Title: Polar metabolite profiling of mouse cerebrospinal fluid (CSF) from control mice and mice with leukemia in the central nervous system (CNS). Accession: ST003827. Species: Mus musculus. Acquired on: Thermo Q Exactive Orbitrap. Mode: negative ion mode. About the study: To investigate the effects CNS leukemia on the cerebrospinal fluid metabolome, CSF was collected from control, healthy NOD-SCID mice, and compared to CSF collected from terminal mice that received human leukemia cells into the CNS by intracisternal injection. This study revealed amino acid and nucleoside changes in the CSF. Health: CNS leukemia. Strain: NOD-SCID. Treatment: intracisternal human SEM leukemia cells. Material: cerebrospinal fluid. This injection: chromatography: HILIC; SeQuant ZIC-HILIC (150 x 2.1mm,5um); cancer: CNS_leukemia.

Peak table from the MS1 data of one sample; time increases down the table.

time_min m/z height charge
2.42 201.973 6.8e5 -
2.42 112.986 6.0e5 -
2.42 238.064 5.0e5 -
2.42 197.013 4.5e5 -
2.45 135.051 2.0e6 -
2.45 193.025 1.5e6 -
2.45 106.017 9.6e5 -
2.45 135.065 9.0e5 -
2.45 152.036 7.5e5 -
2.45 134.049 7.4e5 -
2.45 236.049 6.7e5 -
2.45 117.046 6.0e5 -
2.45 145.077 5.3e5 -
2.45 106.023 5.0e5 -
2.48 369.047 3.6e6 -
2.48 167.046 2.5e6 -
2.48 136.054 2.5e6 -
2.48 253.047 2.1e6 -
2.48 137.036 1.8e6 -
2.48 122.025 1.3e6 -
2.48 119.062 1.2e6 -
2.48 150.043 1.2e6 -
2.48 393.050 9.7e5 1
2.48 152.055 7.6e5 -
2.48 196.025 5.0e5 -
2.48 168.013 4.7e5 -
2.50 113.024 3.6e6 -
2.50 112.040 1.0e6 -
2.50 178.983 9.2e5 -
2.50 139.051 8.4e5 -
2.50 108.065 5.7e5 -
2.50 199.007 5.6e5 -
2.50 125.024 4.3e5 -
2.53 172.991 2.3e6 -
2.53 109.041 1.7e6 -
2.53 105.046 1.2e6 -
2.53 137.063 8.9e5 -
2.53 269.040 6.9e5 -
2.53 95.025 6.1e5 -
2.53 370.050 5.6e5 -
